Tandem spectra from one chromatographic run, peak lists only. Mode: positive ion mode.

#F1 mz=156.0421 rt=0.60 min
main peaks: m/z 156.042; 113.964; 131.974; 72.937; 90.948; 74.097; 115.964; 108.958
other peaks: m/z 130.063; 114.966; 133.974; 132.977; 132.959; 73.938; 102.948; 96.938

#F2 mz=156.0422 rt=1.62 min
main peaks: m/z 156.042; 113.964; 72.937; 131.974; 90.948; 74.097; 115.964
other peaks: m/z 130.063; 108.958; 132.976; 114.965; 132.959; 73.938; 133.975; 140.951; 102.948; 74.938; 119.952

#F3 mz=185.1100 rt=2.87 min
main peaks: m/z 84.960; 162.007; 102.970; 120.981; 143.997
other peaks: m/z 134.012; 165.180; 61.045

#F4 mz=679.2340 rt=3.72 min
main peaks: m/z 359.117; 377.083; 395.093; 341.106; 329.106
other peaks: m/z 360.121; 377.127; 311.095; 323.096; 56.965; 378.089; 332.101; 221.049; 643.258; 396.095

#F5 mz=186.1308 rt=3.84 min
main peaks: m/z 163.114; 79.021; 84.960; 93.037; 88.022; 75.026; 95.016; 133.912; 163.002

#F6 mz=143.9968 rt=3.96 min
main peaks: m/z 122.019; 84.960; 79.018; 88.023; 102.970; 120.024; 97.008; 120.981
other peaks: m/z 121.966; 56.965; 134.013; 97.029

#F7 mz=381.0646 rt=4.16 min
main peaks: m/z 371.080; 353.070; 381.066; 221.012; 372.084
other peaks: m/z 335.059; 56.965; 247.029; 117.957; 78.046; 80.049; 68.017

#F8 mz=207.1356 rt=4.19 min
main peaks: m/z 84.960; 207.135; 143.997; 102.970; 120.981
other peaks: m/z 149.060; 165.113; 125.986; 115.965; 135.109; 119.049; 67.068; 94.934; 67.009

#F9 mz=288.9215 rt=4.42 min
main peaks: m/z 90.977; 220.934; 242.907
other peaks: m/z 115.908; 76.047; 66.041; 53.011

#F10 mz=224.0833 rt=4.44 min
main peaks: m/z 224.083; 155.975
other peaks: m/z 108.057; 177.956; 153.959; 171.086; 52.897

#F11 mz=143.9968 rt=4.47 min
main peaks: m/z 122.019; 88.023; 79.018; 84.960; 102.970; 97.007
other peaks: m/z 121.966; 120.981; 56.965; 120.024; 70.013; 97.028; 134.013; 104.008; 71.952

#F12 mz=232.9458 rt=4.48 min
main peaks: m/z 232.947; 93.033; 84.960
other peaks: m/z 176.938; 78.047; 105.033; 173.000; 194.949; 106.042; 98.944

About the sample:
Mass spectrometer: Q Exactive
Preparation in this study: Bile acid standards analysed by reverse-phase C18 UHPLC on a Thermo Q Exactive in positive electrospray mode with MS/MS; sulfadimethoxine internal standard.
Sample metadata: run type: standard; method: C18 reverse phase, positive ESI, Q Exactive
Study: ONR Primary Bile acids
